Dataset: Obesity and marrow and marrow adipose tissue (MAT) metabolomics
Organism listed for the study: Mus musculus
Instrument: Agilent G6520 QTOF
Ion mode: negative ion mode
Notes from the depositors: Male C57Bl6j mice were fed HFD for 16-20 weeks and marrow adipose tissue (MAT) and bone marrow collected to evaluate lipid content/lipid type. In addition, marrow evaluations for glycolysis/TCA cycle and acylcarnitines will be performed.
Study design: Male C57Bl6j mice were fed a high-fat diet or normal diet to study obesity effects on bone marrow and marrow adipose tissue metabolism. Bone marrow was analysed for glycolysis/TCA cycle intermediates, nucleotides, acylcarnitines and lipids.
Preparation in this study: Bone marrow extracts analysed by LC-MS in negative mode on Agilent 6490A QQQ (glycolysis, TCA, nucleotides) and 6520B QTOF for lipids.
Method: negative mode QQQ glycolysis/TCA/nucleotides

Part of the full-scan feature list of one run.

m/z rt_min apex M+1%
202.053 5.91 2.4e3 -
436.858 5.91 2.4e3 -
368.751 5.91 2.3e3 -
134.916 5.91 2.2e3 -
839.950 5.91 1.8e3 -
1101.767 5.91 1.6e3 -
494.808 5.93 2.7e3 -
324.851 5.93 2.6e3 -
554.768 5.93 2.1e3 -
904.518 5.93 1.9e3 -
288.983 5.93 1.9e3 -
819.486 5.93 1.7e3 -
440.770 5.93 1.6e3 -
821.415 5.95 4.8e3 -
649.627 5.95 2.6e3 -
589.673 5.95 2.0e3 -
849.410 5.95 2.0e3 -
693.054 5.95 1.7e3 -
288.986 5.95 1.7e3 -
473.761 5.95 1.6e3 -
885.456 5.96 3.7e3 -
382.813 5.96 2.2e3 -
1111.284 5.96 1.9e3 -
955.872 5.96 1.6e3 95
881.458 5.98 4.6e3 -
270.977 5.98 4.2e3 -
357.842 5.98 2.3e3 -
1083.269 5.98 2.0e3 -
610.729 5.98 1.9e3 -
216.069 5.98 1.8e3 -
705.584 5.98 1.8e3 -
189.040 5.98 1.6e3 -
546.638 6.00 1.9e3 -
1171.206 6.00 1.9e3 -
262.903 6.00 1.8e3 -
1165.503 6.00 1.6e3 -
96.923 6.01 4.8e3 -
879.421 6.01 3.4e3 -
896.914 6.01 2.3e3 79
1054.276 6.01 2.2e3 -
188.047 6.01 2.1e3 -
878.407 6.01 1.9e3 -
906.465 6.01 1.9e3 -
707.583 6.01 1.9e3 -
1044.807 6.01 1.6e3 -
840.947 6.01 1.6e3 -
132.922 6.03 2.4e3 -
263.109 6.03 2.3e3 -
995.329 6.03 1.8e3 -
1014.829 6.03 1.7e3 -
1130.752 6.03 1.6e3 -
440.762 6.03 1.6e3 -
1164.838 6.03 1.6e3 -
883.456 6.05 4.9e3 -
1123.550 6.05 1.7e3 -
258.998 6.08 1.6e3 -
1184.814 6.08 1.5e3 -
378.820 6.10 2.0e3 -
178.052 6.11 5.8e3 -
281.251 6.13 1.7e3 -
428.708 6.13 1.6e3 -
770.455 6.14 1.8e3 -
672.522 6.16 2.3e3 -
649.624 6.18 2.5e3 -
1121.221 6.18 1.8e3 -
320.936 6.18 1.7e3 -
1184.172 6.18 1.5e3 -
789.482 6.23 1.9e3 -
1143.538 6.23 1.5e3 -
546.631 6.24 1.7e3 -
1080.381 6.26 1.6e3 -
131.082 6.28 3.6e3 -
1184.822 6.28 1.6e3 -
215.037 6.29 4.0e3 -
193.003 6.29 2.2e3 -
188.050 6.31 2.2e3 -
436.858 6.31 2.2e3 -
849.392 6.31 1.9e3 -
706.495 6.33 2.6e3 -
1126.861 6.33 2.3e3 -
975.297 6.33 2.1e3 -
887.358 6.33 2.0e3 -
432.726 6.33 1.6e3 -
1141.211 6.36 2.1e3 -
995.343 6.36 1.9e3 -
1121.203 6.39 1.9e3 -
732.481 6.41 5.7e3 -
946.320 6.41 1.6e3 -
174.089 6.43 5.7e3 -
742.460 6.43 2.6e3 -
879.375 6.44 3.6e3 -
115.023 6.44 3.4e3 -
188.050 6.44 2.6e3 -
1146.861 6.46 1.8e3 -
879.461 6.48 2.6e3 -
382.808 6.48 1.9e3 -
436.855 6.49 2.8e3 -
318.944 6.49 1.8e3 -
438.852 6.49 1.8e3 -
995.341 6.51 2.2e3 -
494.814 6.56 2.7e3 -
670.685 6.56 1.7e3 -
263.106 6.58 3.3e3 -
730.482 6.58 1.5e3 -
1120.199 6.59 3.2e3 -
552.773 6.59 2.6e3 -
1083.260 6.59 2.5e3 -
733.549 6.59 2.3e3 -
1103.575 6.59 1.6e3 -
378.896 6.59 1.6e3 -
1176.159 6.61 4.0e3 -
684.502 6.61 2.5e3 -
496.810 6.61 2.4e3 -
786.605 6.61 1.6e3 -
1078.394 6.61 1.6e3 -
554.769 6.63 2.5e3 -
1112.244 6.63 2.1e3 -
731.559 6.63 1.8e3 -
730.639 6.63 1.8e3 -
1136.352 6.63 1.8e3 -
127.052 6.64 3.7e3 -
249.035 6.64 2.6e3 -
849.413 6.66 2.0e3 -
247.043 6.68 4.5e3 -
908.504 6.68 2.1e3 -
1104.241 6.68 2.0e3 -
1082.309 6.68 2.0e3 -
728.645 6.68 2.0e3 -
1140.290 6.68 1.9e3 -
878.417 6.68 1.7e3 -
907.390 6.68 1.6e3 -
703.582 6.68 1.6e3 -
879.391 6.69 3.5e3 -
820.450 6.69 2.4e3 -
770.444 6.69 2.1e3 -
904.516 6.71 2.8e3 -
1141.205 6.71 2.3e3 -
1022.428 6.71 1.7e3 -
902.522 6.73 2.3e3 -
849.395 6.73 2.1e3 -
1114.211 6.74 5.0e3 -
1138.345 6.74 2.2e3 -
556.764 6.74 1.8e3 -
260.984 6.74 1.8e3 -
134.913 6.74 1.8e3 -
318.942 6.74 1.7e3 -
1089.219 6.76 6.2e3 -
768.446 6.76 6.2e3 -
885.363 6.76 5.9e3 -
212.841 6.76 5.9e3 -
908.357 6.76 5.5e3 -
1147.510 6.76 2.3e3 -
878.376 6.76 1.9e3 -
1048.915 6.76 1.8e3 -
790.592 6.76 1.7e3 -
269.981 6.76 1.6e3 -
827.404 6.77 5.2e3 -
708.491 6.77 2.8e3 -
1080.378 6.77 1.8e3 -
788.599 6.77 1.6e3 -
918.335 6.77 1.6e3 -
382.724 6.79 5.8e3 -
967.313 6.79 4.5e3 -
508.627 6.79 3.9e3 -
1062.238 6.79 2.7e3 -
1121.194 6.79 1.9e3 -
1088.884 6.81 3.3e3 -
204.067 6.81 2.1e3 -
819.480 6.81 1.7e3 -
829.401 6.82 1.8e3 -
857.382 6.84 3.4e3 -
1123.559 6.84 1.6e3 -
134.915 6.86 1.9e3 -
1008.943 6.86 1.6e3 -
789.471 6.86 1.6e3 -
646.538 6.87 6.0e3 -
651.528 6.87 5.8e3 57
1118.199 6.87 5.6e3 -
820.414 6.87 3.0e3 -
799.423 6.87 2.8e3 -
820.485 6.87 2.2e3 -
1048.254 6.87 1.8e3 -
995.311 6.87 1.8e3 -
1182.840 6.87 1.7e3 -
1064.238 6.87 1.7e3 -
260.987 6.87 1.6e3 -
566.586 6.89 6.6e3 -
943.323 6.89 5.8e3 -
1106.222 6.89 3.2e3 -
945.319 6.89 2.9e3 -
1124.211 6.89 2.6e3 -
1165.503 6.89 2.0e3 -
593.569 6.89 1.8e3 -
1179.156 6.89 1.7e3 -
189.041 6.89 1.6e3 -
1166.833 6.89 1.6e3 -
909.354 6.91 5.5e3 -
1055.256 6.91 4.3e3 -
915.341 6.91 3.9e3 -
916.338 6.91 3.8e3 -
1025.275 6.91 3.1e3 -
614.562 6.91 3.1e3 -
1124.871 6.91 2.7e3 -
1027.266 6.92 6.4e3 -
1119.205 6.92 4.4e3 -
591.572 6.92 3.9e3 -
709.488 6.92 2.0e3 -
906.354 6.92 1.7e3 -
879.373 6.94 3.8e3 -
1107.543 6.94 3.8e3 -
996.300 6.94 3.6e3 -
1106.878 6.94 3.6e3 -
1113.241 6.94 3.3e3 -
1105.550 6.94 3.2e3 -
1145.518 6.94 3.0e3 -
1112.226 6.94 2.4e3 -
1089.551 6.94 2.3e3 -
849.406 6.94 2.2e3 -
1184.822 6.94 2.0e3 -
682.504 6.96 6.6e3 -
1117.207 6.96 6.6e3 -
1061.241 6.96 3.8e3 -
1086.889 6.96 3.7e3 211
762.456 6.96 3.5e3 -
1085.558 6.96 2.9e3 -
332.753 6.96 2.4e3 -
568.583 6.96 2.0e3 -
997.293 6.97 5.6e3 -
733.475 6.97 3.6e3 -
588.577 6.97 3.1e3 -
1172.175 6.97 2.9e3 -
1092.215 6.97 2.7e3 45
964.320 6.97 2.2e3 -
1082.252 6.97 2.1e3 -
1143.524 6.97 2.0e3 -
1122.202 6.97 1.9e3 -
1164.841 6.97 1.9e3 -
1163.512 6.97 1.8e3 -
939.330 6.99 6.5e3 -
1084.235 6.99 6.2e3 93
1056.248 6.99 5.9e3 -
1031.259 6.99 5.5e3 -
938.333 6.99 4.6e3 -
1083.245 6.99 2.8e3 -
1144.856 6.99 2.6e3 -
1185.486 6.99 2.0e3 -
1166.170 6.99 2.0e3 -
913.006 6.99 1.6e3 -
675.517 7.01 5.9e3 -
681.506 7.01 4.0e3 -
791.449 7.01 3.6e3 -
1068.237 7.01 3.5e3 -
1126.861 7.01 3.0e3 -
645.539 7.01 3.0e3 -
1004.281 7.01 2.1e3 65
1128.855 7.01 2.1e3 -
1104.218 7.01 2.0e3 -
1183.502 7.01 1.9e3 -
974.297 7.02 6.8e3 -
763.453 7.02 6.4e3 -
1060.239 7.02 5.4e3 -
1142.198 7.02 4.9e3 -
1106.211 7.02 3.5e3 -
1126.201 7.02 3.3e3 -
707.491 7.02 3.3e3 -
802.417 7.02 3.2e3 -
1104.886 7.02 2.8e3 -
937.336 7.02 2.5e3 -
1084.892 7.02 2.3e3 -
1109.537 7.02 2.0e3 -
1151.174 7.02 1.7e3 86
1174.164 7.04 4.2e3 105
1108.214 7.04 3.2e3 -
274.794 7.04 3.1e3 -
1069.568 7.04 2.7e3 -
1128.195 7.04 2.4e3 -
705.493 7.04 2.2e3 -
1070.236 7.04 2.1e3 -
1164.176 7.04 1.9e3 -
1115.213 7.06 6.4e3 -
944.321 7.06 4.5e3 -
1177.160 7.06 3.3e3 -
214.838 7.06 1.6e3 -
1070.896 7.06 1.6e3 -
1063.238 7.06 1.6e3 -
1009.610 7.06 1.5e3 -
821.418 7.07 5.2e3 -
617.556 7.07 5.2e3 -
1150.174 7.07 3.7e3 -
886.363 7.07 3.6e3 66
1003.280 7.07 3.3e3 -
848.396 7.07 3.0e3 -
1047.583 7.07 1.8e3 -
1001.282 7.09 6.8e3 -
966.312 7.09 6.5e3 -
621.550 7.09 5.8e3 -
1034.253 7.09 4.4e3 18
1125.535 7.09 3.2e3 -
976.294 7.09 3.1e3 -
1083.229 7.09 2.3e3 -
1171.172 7.09 2.0e3 -
626.542 7.09 1.7e3 -
587.578 7.09 1.7e3 -
388.715 7.11 6.6e3 -
880.373 7.11 6.4e3 -
1066.903 7.11 3.2e3 -
828.404 7.11 3.2e3 -
1054.257 7.11 3.1e3 -
1065.573 7.11 2.3e3 -
189.037 7.11 1.6e3 -
1090.217 7.12 6.5e3 -
592.572 7.12 2.8e3 -
129.043 7.12 2.5e3 -
1049.581 7.12 1.6e3 -
1127.526 7.14 2.8e3 -
1082.231 7.14 1.9e3 -
623.547 7.16 2.0e3 -
704.495 7.16 1.7e3 -
188.051 7.16 1.6e3 -
1143.187 7.17 5.6e3 -
1002.280 7.17 5.3e3 -
1067.570 7.17 3.6e3 -
270.977 7.17 3.1e3 -
1178.158 7.17 2.4e3 -
1108.873 7.17 2.4e3 -
624.545 7.19 4.8e3 -
1129.525 7.19 1.6e3 -
1024.271 7.22 6.0e3 -
590.576 7.22 4.7e3 -
858.379 7.22 3.7e3 -
706.495 7.22 2.9e3 -
129.046 7.22 2.5e3 -
1184.160 7.24 2.0e3 -
1110.212 7.24 1.8e3 -
1123.535 7.24 1.8e3 -
907.353 7.24 1.6e3 -
911.679 7.24 1.6e3 -
390.712 7.26 2.5e3 -
1066.240 7.27 3.2e3 -
1186.154 7.27 1.7e3 -
1064.906 7.31 1.6e3 -
450.668 7.36 2.1e3 -
1068.899 7.37 3.1e3 -
849.392 7.37 2.1e3 -
214.020 7.37 1.7e3 -
653.525 7.37 1.7e3 -
173.104 7.37 1.6e3 -
104.036 7.39 5.4e3 -
739.465 7.39 4.6e3 -
589.575 7.39 4.3e3 -
1091.217 7.39 3.2e3 -
1146.847 7.40 2.8e3 -
249.038 7.40 2.0e3 -
769.444 7.44 4.0e3 -
131.047 7.52 4.7e3 -
1036.249 7.54 1.9e3 -
212.022 7.57 3.9e3 -
322.858 7.60 4.9e3 -
320.861 7.60 3.4e3 -
484.669 7.60 2.6e3 -
380.818 7.60 2.5e3 -
426.710 7.60 2.4e3 -
424.714 7.60 2.0e3 -
264.901 7.60 1.9e3 -
374.915 7.62 6.3e3 -
376.914 7.62 5.6e3 -
434.871 7.62 3.8e3 -
204.943 7.62 3.7e3 -
286.881 7.62 3.3e3 -
284.884 7.62 3.2e3 -
344.841 7.62 2.9e3 -
432.874 7.62 2.7e3 -
262.903 7.62 2.7e3 -
342.844 7.62 2.6e3 -
206.940 7.62 2.6e3 -
402.798 7.62 2.5e3 -
161.995 7.62 1.8e3 -
430.968 7.64 6.7e3 -
540.985 7.64 6.0e3 -
226.925 7.64 5.5e3 -
340.936 7.64 4.5e3 -
396.899 7.64 4.4e3 -
398.896 7.64 4.3e3 -
488.927 7.64 4.1e3 -
542.983 7.64 4.0e3 -
228.922 7.64 3.8e3 -
486.935 7.64 3.7e3 -
508.913 7.64 3.4e3 -
480.882 7.64 2.7e3 -
482.878 7.64 2.6e3 -
456.856 7.64 2.6e3 -
710.954 7.64 2.2e3 -
368.868 7.64 1.9e3 -
539.253 7.64 1.8e3 -
559.061 7.65 6.4e3 -
588.994 7.65 6.2e3 -
282.978 7.65 5.8e3 -
452.952 7.65 5.2e3 -
422.924 7.65 5.2e3 -
394.992 7.65 5.2e3 -
